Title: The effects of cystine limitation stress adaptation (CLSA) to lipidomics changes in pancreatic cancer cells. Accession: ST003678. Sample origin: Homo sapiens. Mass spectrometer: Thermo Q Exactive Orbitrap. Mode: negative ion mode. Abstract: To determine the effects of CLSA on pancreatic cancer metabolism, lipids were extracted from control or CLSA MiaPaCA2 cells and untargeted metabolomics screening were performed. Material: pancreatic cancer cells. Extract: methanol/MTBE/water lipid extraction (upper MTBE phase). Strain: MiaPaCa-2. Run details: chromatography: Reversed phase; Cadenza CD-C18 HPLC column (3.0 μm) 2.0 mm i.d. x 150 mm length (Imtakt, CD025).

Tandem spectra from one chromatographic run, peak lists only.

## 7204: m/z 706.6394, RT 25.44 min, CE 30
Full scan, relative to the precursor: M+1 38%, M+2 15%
BEGIN PEAKS
    75.9182 80.4%
    88.9675 84.2%
    131.1552 77.0%
    174.8208 80.3%
    202.7907 77.9%
    389.8407 94.4%
    465.5164 100.0%
    470.8849 84.9%
    512.8066 95.1%
    698.2825 90.3%
END PEAKS

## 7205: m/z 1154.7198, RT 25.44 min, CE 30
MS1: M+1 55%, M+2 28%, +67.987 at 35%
BEGIN PEAKS
    89.0251 2.6%
    101.0254 6.0%
    112.9867 100.0%
    113.0253 2.1%
    119.0361 1.8%
    143.0357 2.0%
    179.0564 2.2%
    648.6348 2.8%
    810.6859 2.0%
    814.6486 1.9%
END PEAKS

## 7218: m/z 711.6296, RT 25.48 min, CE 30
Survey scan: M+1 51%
BEGIN PEAKS
    61.9882 100.0%
    146.1469 1.3%
    302.1488 1.7%
    406.1099 1.4%
    414.0310 1.3%
    554.6525 1.3%
    554.6998 1.3%
    566.8976 1.5%
    673.6146 1.4%
    688.3533 1.3%
END PEAKS

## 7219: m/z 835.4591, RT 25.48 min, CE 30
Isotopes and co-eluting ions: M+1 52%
BEGIN PEAKS
    61.9882 100.0%
    84.0283 1.8%
    227.8782 1.9%
    314.7495 2.0%
    319.6978 2.0%
    358.2991 1.9%
    451.8572 1.9%
    515.0936 1.8%
    588.1793 2.1%
    686.5339 1.9%
END PEAKS

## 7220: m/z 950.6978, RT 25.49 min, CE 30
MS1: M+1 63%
BEGIN PEAKS
    68.9958 14.7%
    112.9867 100.0%
    209.0341 1.8%
    228.0704 2.4%
    308.7591 1.9%
    487.4918 2.1%
    789.5779 1.9%
    830.1022 1.9%
END PEAKS

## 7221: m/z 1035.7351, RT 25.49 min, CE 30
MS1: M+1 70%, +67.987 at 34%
BEGIN PEAKS
    234.0020 83.6%
    275.2704 79.1%
    278.2598 86.2%
    385.4482 80.4%
    400.0969 85.1%
    411.9576 79.3%
    582.9276 78.9%
    594.7209 84.7%
    637.2161 90.2%
    735.3418 100.0%
END PEAKS

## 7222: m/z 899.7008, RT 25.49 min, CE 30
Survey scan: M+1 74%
BEGIN PEAKS
    78.9594 55.1%
    152.9968 100.0%
    281.2488 61.7%
    282.2518 14.8%
    393.3741 90.1%
    394.3777 79.2%
    509.4827 10.4%
    530.3669 13.3%
    652.2421 12.1%
    794.4819 12.2%
END PEAKS

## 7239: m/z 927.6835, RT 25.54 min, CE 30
BEGIN PEAKS
    89.0253 1.5%
    102.9934 1.2%
    112.9867 100.0%
    253.2180 1.9%
    281.2487 5.5%
    288.7997 1.1%
    379.3602 1.3%
    386.3448 1.1%
    799.6768 7.5%
    892.5478 1.2%
END PEAKS

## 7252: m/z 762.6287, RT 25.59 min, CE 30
BEGIN PEAKS
    68.9957 22.6%
    70.9094 23.5%
    70.9111 18.1%
    112.9866 100.0%
    287.2345 14.7%
    389.9998 13.6%
    403.0154 13.0%
    409.6581 13.5%
    558.3026 14.4%
    677.1439 13.3%
END PEAKS

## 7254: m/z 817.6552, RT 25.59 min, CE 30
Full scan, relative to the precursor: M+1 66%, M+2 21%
BEGIN PEAKS
    72.1034 1.3%
    88.8751 1.2%
    114.1192 1.4%
    150.0326 1.8%
    160.1023 1.5%
    182.0229 2.8%
    203.0723 2.9%
    767.5319 1.5%
    773.6650 9.8%
    817.6542 100.0%
END PEAKS

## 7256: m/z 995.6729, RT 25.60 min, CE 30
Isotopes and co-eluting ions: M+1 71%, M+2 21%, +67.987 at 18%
BEGIN PEAKS
    101.0590 1.7%
    112.9867 100.0%
    160.9190 1.8%
    274.8499 2.0%
    304.2255 2.0%
    314.7371 2.0%
    778.9532 2.4%
    799.6724 11.3%
    868.2387 1.8%
    962.0228 1.8%
END PEAKS

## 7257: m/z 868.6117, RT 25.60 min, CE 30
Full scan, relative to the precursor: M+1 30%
BEGIN PEAKS
    79.8741 3.8%
    164.8430 3.7%
    233.8290 3.6%
    253.2176 44.1%
    257.9463 3.7%
    281.2486 100.0%
    282.2526 6.8%
    339.3269 30.7%
    367.3588 6.8%
    754.6373 4.2%
END PEAKS

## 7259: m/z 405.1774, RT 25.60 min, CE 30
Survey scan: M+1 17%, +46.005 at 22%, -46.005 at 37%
BEGIN PEAKS
    71.0139 25.7%
    87.9553 27.2%
    182.0013 26.9%
    205.7983 28.9%
    230.2348 35.9%
    240.9893 27.0%
    260.9955 100.0%
    281.0013 52.6%
    290.3601 25.5%
    367.1040 25.6%
END PEAKS

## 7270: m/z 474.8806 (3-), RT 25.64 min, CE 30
BEGIN PEAKS
    144.9754 63.5%
    207.3546 65.9%
    307.4775 66.1%
    383.4431 62.4%
    400.7570 62.6%
    577.6881 73.1%
    855.6960 73.6%
    893.4700 66.3%
    999.0348 72.9%
    1412.3555 100.0%
END PEAKS

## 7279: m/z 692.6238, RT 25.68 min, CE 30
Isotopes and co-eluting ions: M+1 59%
BEGIN PEAKS
    120.1556 88.8%
    177.9959 75.6%
    184.8119 82.4%
    263.0287 70.8%
    647.1591 100.0%
END PEAKS

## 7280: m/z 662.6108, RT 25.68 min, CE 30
BEGIN PEAKS
    59.0174 85.2%
    59.9589 68.9%
    71.0494 72.3%
    99.0042 71.4%
    102.1160 75.0%
    176.1638 80.4%
    229.7589 68.6%
    315.8976 71.2%
    351.1111 83.0%
    532.4739 100.0%
END PEAKS

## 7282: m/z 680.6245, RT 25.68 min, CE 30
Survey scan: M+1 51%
BEGIN PEAKS
    51.0805 25.5%
    59.0792 27.5%
    70.0882 100.0%
    90.9208 22.5%
    313.2785 25.2%
    320.7366 24.1%
    363.2476 25.4%
    426.9513 25.7%
    429.0625 27.3%
    634.6130 39.6%
END PEAKS

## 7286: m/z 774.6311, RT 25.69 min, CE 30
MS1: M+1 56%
BEGIN PEAKS
    68.9958 43.7%
    71.9291 3.7%
    112.9867 100.0%
    255.2330 43.3%
    296.1956 3.7%
    297.9302 3.8%
    337.0354 3.7%
    339.3264 7.8%
    389.9337 3.9%
    600.0189 4.2%
END PEAKS

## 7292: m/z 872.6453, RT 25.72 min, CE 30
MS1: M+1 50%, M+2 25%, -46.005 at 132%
BEGIN PEAKS
    78.9594 27.1%
    96.9706 3.9%
    152.9968 58.6%
    255.2333 4.0%
    281.2487 42.5%
    365.3426 30.5%
    367.3585 100.0%
    368.3622 3.3%
    503.3512 21.3%
    521.3607 2.9%
END PEAKS

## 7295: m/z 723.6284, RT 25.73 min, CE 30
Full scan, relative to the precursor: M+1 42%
BEGIN PEAKS
    61.9882 100.0%
    120.0193 2.4%
    176.0844 2.0%
    196.0104 2.1%
    257.2949 2.2%
    333.9482 2.2%
    465.1303 1.9%
    530.2503 2.1%
END PEAKS

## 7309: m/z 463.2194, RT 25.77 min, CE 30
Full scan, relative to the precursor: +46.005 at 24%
BEGIN PEAKS
    57.0344 100.0%
    61.9881 76.7%
    72.0712 60.4%
    87.0093 94.0%
    228.8828 64.7%
    257.1407 94.4%
    287.6898 61.2%
    299.0119 64.9%
    362.0948 63.8%
    381.1253 66.2%
END PEAKS

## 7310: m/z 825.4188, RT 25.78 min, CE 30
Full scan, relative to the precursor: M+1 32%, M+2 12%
BEGIN PEAKS
    61.9882 100.0%
END PEAKS

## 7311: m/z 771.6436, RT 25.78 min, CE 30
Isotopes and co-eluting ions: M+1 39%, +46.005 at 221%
BEGIN PEAKS
    78.9593 28.9%
    89.8782 2.1%
    109.9341 2.1%
    140.0128 100.0%
    172.1191 2.0%
    237.2344 2.0%
    346.0586 2.3%
    537.2405 2.3%
    771.6419 41.0%
END PEAKS

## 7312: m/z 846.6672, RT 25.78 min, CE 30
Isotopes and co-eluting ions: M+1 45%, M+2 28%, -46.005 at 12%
BEGIN PEAKS
    62.8906 80.3%
    84.9100 82.7%
    111.1127 94.0%
    237.2218 88.9%
    348.2957 89.8%
    493.9313 100.0%
    526.4686 91.2%
    553.5580 94.3%
    578.6123 91.2%
END PEAKS

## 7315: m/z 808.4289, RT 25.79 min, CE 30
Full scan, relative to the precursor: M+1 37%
BEGIN PEAKS
    145.0515 91.8%
    220.9997 84.9%
    371.0013 82.0%
    458.8479 80.6%
    520.1015 84.1%
    541.6839 89.2%
    552.6256 79.0%
    568.4042 86.0%
    593.0565 78.0%
    730.5872 100.0%
END PEAKS

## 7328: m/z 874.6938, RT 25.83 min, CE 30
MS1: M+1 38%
BEGIN PEAKS
    61.9882 57.1%
    78.9593 7.5%
    152.9966 9.4%
    227.2018 4.2%
    255.2331 100.0%
    256.2364 4.0%
    367.3588 7.1%
    368.3617 9.8%
    369.3649 3.5%
    576.4406 5.2%
END PEAKS

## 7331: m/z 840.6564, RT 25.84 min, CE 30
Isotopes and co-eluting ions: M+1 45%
BEGIN PEAKS
    78.9594 2.1%
    140.0125 7.8%
    196.0384 2.1%
    253.2172 1.6%
    267.2329 17.0%
    281.2487 100.0%
    282.2513 2.0%
    295.2638 2.3%
    379.3583 31.9%
    393.3733 7.3%
END PEAKS

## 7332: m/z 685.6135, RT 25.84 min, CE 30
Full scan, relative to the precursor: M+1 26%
BEGIN PEAKS
    61.9882 100.0%
    62.0367 1.7%
    89.0527 1.7%
    101.0260 1.8%
    153.1419 1.8%
    444.9743 1.9%
    446.0760 1.9%
    488.8999 2.0%
    570.7694 2.0%
    674.1509 2.0%
END PEAKS

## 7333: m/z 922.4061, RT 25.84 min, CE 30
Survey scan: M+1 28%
BEGIN PEAKS
    115.9218 100.0%
    158.9765 15.4%
    186.9574 7.4%
    306.7963 6.6%
    455.7578 6.6%
    547.6993 6.6%
    610.7756 7.3%
    635.7637 7.2%
    838.3611 8.0%
    900.2587 6.4%
END PEAKS

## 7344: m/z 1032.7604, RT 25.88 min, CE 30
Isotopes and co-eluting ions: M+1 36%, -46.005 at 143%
BEGIN PEAKS
    74.9259 20.8%
    89.0251 51.0%
    101.0254 100.0%
    225.7491 21.2%
    226.1737 22.1%
    490.7983 21.9%
    541.3565 24.3%
    649.6022 21.2%
    765.6060 23.5%
    877.4502 23.9%
END PEAKS

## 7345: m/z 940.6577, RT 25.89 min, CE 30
BEGIN PEAKS
    112.9866 26.8%
    127.0189 16.0%
    128.9606 100.0%
    167.0703 16.5%
    227.7541 17.3%
    253.2175 16.5%
    365.3934 19.3%
    367.3566 20.2%
    469.2724 16.5%
    665.5065 17.0%
END PEAKS

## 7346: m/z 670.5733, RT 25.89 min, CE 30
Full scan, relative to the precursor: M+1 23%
BEGIN PEAKS
    80.0328 82.8%
    182.8996 70.8%
    221.9646 74.3%
    227.8315 100.0%
    238.8109 73.4%
    364.3587 95.8%
    365.3629 84.9%
END PEAKS

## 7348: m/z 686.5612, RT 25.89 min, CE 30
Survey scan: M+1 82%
BEGIN PEAKS
    61.9882 100.0%
    91.8849 3.1%
    175.8333 3.1%
    184.2261 3.0%
    191.2264 2.5%
    228.8011 3.1%
    228.8129 4.3%
    318.7746 2.6%
    324.0710 2.9%
    636.7114 3.8%
END PEAKS

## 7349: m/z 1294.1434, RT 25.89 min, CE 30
BEGIN PEAKS
    115.1250 75.3%
    181.9787 82.6%
    228.8352 100.0%
    259.7333 74.2%
    333.2105 79.9%
    361.6737 72.5%
    404.2709 78.6%
    469.0674 88.7%
    527.5656 92.7%
    1029.6881 96.5%
END PEAKS

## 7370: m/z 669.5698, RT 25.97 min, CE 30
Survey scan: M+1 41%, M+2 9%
BEGIN PEAKS
    58.9108 21.2%
    70.0857 100.0%
    126.0232 26.5%
    187.8700 27.4%
    272.2094 21.1%
    284.6986 25.4%
    571.0232 23.7%
    622.3523 29.2%
END PEAKS

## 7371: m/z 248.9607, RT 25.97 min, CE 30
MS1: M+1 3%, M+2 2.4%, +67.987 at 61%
BEGIN PEAKS
    103.9213 2.1%
    112.9867 100.0%
    123.9475 1.1%
    154.9745 4.2%
    228.9895 1.6%
END PEAKS

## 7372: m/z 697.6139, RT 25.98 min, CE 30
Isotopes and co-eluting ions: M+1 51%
BEGIN PEAKS
    61.9882 100.0%
END PEAKS

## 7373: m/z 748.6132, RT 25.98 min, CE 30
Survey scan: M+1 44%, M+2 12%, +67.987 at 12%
BEGIN PEAKS
    66.9928 1.9%
    68.9957 28.6%
    75.9393 1.9%
    85.0036 2.0%
    112.9867 100.0%
    258.9482 2.1%
    299.1656 1.9%
    316.1967 2.0%
    320.9460 1.9%
    326.0142 1.9%
END PEAKS

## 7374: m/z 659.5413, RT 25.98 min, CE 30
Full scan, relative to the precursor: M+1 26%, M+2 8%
BEGIN PEAKS
    88.1111 79.6%
    92.0987 85.2%
    153.1599 89.1%
    156.0175 93.3%
    172.9285 95.0%
    219.1142 100.0%
    246.1158 94.5%
    301.1932 97.0%
    327.9275 95.5%
    405.7577 86.0%
END PEAKS

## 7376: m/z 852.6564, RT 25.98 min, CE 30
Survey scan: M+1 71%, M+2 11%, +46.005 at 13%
BEGIN PEAKS
    69.9144 3.3%
    131.9367 3.2%
    140.0126 3.7%
    209.1943 2.9%
    227.8067 3.4%
    305.2486 100.0%
    367.3582 36.2%
    404.2611 3.1%
    433.8485 3.0%
    745.9729 3.3%
END PEAKS

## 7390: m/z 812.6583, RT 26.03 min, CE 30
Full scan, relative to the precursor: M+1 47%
BEGIN PEAKS
    156.1434 4.0%
    191.0906 4.0%
    233.8976 3.7%
    281.2487 100.0%
    282.2526 3.6%
    326.7357 3.7%
    365.3424 33.3%
    507.1186 4.4%
    528.0705 3.3%
    530.4055 3.9%
END PEAKS

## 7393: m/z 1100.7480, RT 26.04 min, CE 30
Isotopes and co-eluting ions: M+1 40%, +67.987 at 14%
BEGIN PEAKS
    112.9867 100.0%
    179.0569 5.5%
    196.7784 5.2%
    252.8398 5.1%
    281.2499 4.5%
    564.9241 4.6%
    634.6370 5.0%
    662.6495 8.6%
    893.2266 4.5%
    948.0418 4.8%
END PEAKS

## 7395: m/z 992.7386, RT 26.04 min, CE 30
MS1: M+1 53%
BEGIN PEAKS
    259.2430 6.7%
    281.2487 6.1%
    303.2331 100.0%
    346.4240 4.0%
    421.4058 60.1%
    422.8443 4.0%
    499.5825 4.7%
    646.4825 5.0%
    745.1375 4.5%
    811.0309 4.8%
END PEAKS

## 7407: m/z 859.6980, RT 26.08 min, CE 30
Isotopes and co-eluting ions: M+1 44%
BEGIN PEAKS
    78.9594 18.2%
    163.8407 12.7%
    168.0437 89.5%
    282.7429 10.2%
    370.1375 11.6%
    383.1544 13.3%
    392.7330 11.8%
    399.4293 10.3%
    799.6738 100.0%
    840.0474 12.8%
END PEAKS

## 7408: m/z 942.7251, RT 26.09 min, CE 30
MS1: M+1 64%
BEGIN PEAKS
    112.9867 7.1%
    168.0438 4.5%
    253.2177 4.3%
    281.2486 100.0%
    282.2520 4.0%
    365.3419 2.5%
    393.3741 51.1%
    394.3775 3.5%
    419.3903 2.5%
    618.4514 2.2%
END PEAKS

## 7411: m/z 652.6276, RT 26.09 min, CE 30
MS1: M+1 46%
BEGIN PEAKS
    59.9516 74.6%
    61.0350 74.3%
    112.9771 81.9%
    158.2024 87.8%
    246.7617 79.2%
    378.7650 83.0%
    492.2607 100.0%
    492.2979 99.2%
    510.3749 87.5%
    550.0541 86.9%
END PEAKS

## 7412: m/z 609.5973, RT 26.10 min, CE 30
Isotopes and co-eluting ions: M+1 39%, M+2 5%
BEGIN PEAKS
    52.0194 73.1%
    95.0035 83.5%
    96.9281 79.8%
    220.1191 74.9%
    221.0919 72.8%
    259.8169 82.7%
    410.0050 84.5%
    473.2516 92.7%
    549.6788 91.2%
    588.8127 100.0%
END PEAKS

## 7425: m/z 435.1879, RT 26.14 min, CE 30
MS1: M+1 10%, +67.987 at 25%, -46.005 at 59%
BEGIN PEAKS
    57.0343 98.2%
    60.0870 79.9%
    113.0618 99.8%
    137.8532 92.5%
    144.8891 79.8%
    236.9641 80.0%
    248.8118 88.1%
    310.9915 96.5%
    326.9867 100.0%
    331.0361 86.1%
END PEAKS

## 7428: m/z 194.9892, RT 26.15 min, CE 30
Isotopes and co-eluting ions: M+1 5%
BEGIN PEAKS
    70.0007 1.5%
    92.9298 1.1%
    130.9935 100.0%
    131.9967 1.9%
    194.9904 2.1%
END PEAKS

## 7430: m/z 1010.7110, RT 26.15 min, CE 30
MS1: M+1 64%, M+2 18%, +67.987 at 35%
BEGIN PEAKS
    103.0458 1.4%
    112.9867 100.0%
    133.1365 1.6%
    279.2328 2.4%
    281.2481 14.0%
    453.9588 1.5%
    672.0547 1.5%
    795.0670 1.6%
    996.7626 1.7%
END PEAKS

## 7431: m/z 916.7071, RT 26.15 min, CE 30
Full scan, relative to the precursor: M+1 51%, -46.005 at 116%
BEGIN PEAKS
    112.9867 16.0%
    168.0439 2.4%
    224.0701 1.8%
    227.2021 15.8%
    255.2129 1.5%
    255.2331 100.0%
    256.2366 1.4%
    393.3741 40.4%
    394.3766 4.1%
    421.4057 3.7%
END PEAKS

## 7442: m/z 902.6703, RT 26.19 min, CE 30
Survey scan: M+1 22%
BEGIN PEAKS
    67.0098 14.4%
    71.0139 26.7%
    119.0361 15.5%
    196.0392 15.8%
    283.2431 24.4%
    327.2335 55.2%
    395.3903 100.0%
    395.4131 13.9%
    406.7278 14.7%
    558.1775 15.2%
END PEAKS

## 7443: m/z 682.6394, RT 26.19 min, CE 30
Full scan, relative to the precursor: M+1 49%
BEGIN PEAKS
    94.9370 86.2%
    162.8959 92.2%
    234.2978 93.3%
    350.0286 100.0%
END PEAKS

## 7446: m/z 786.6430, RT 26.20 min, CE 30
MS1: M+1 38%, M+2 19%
BEGIN PEAKS
    70.9080 5.9%
    85.8762 3.8%
    108.1351 4.4%
    255.2331 100.0%
    281.2488 5.1%
    337.3114 28.6%
    365.3429 92.2%
    372.4300 3.9%
    548.4053 3.9%
    566.2300 4.1%
END PEAKS

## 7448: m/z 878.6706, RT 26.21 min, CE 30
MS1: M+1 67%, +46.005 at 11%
BEGIN PEAKS
    69.9784 4.0%
    140.0128 6.5%
    295.1249 4.0%
    314.2987 3.8%
    331.2646 100.0%
    367.3581 56.7%
    374.0307 4.0%
    379.9797 4.8%
    656.3813 4.4%
    723.6233 4.7%
END PEAKS

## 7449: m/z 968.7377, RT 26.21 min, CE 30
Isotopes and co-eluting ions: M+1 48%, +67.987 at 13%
BEGIN PEAKS
    168.0439 6.8%
    224.0693 7.0%
    253.2177 5.7%
    279.2325 6.3%
    281.2487 100.0%
    303.2327 6.1%
    304.2361 13.0%
    307.2643 16.9%
    393.3741 16.3%
    419.3897 36.1%
END PEAKS

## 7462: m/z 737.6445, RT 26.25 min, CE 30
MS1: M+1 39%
BEGIN PEAKS
    61.9882 100.0%
END PEAKS

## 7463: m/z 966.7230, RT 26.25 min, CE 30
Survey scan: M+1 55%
BEGIN PEAKS
    168.0443 2.8%
    224.0697 3.9%
    233.8278 1.8%
    259.2430 10.2%
    303.2331 100.0%
    304.2360 2.5%
    331.7944 2.0%
    395.3898 58.3%
    396.3932 2.2%
    706.3275 1.9%
END PEAKS

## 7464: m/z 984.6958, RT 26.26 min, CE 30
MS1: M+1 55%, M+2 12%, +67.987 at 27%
BEGIN PEAKS
    112.9867 100.0%
    251.2559 2.2%
    253.2171 2.3%
    255.2329 4.5%
    580.1750 2.1%
    641.5082 2.5%
    711.8064 2.1%
    825.9551 2.6%
    934.1276 2.5%
    935.2931 2.2%
END PEAKS

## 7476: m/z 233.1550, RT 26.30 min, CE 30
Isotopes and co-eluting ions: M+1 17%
BEGIN PEAKS
    83.0506 1.6%
    112.9866 0.6%
    233.1549 100.0%
END PEAKS
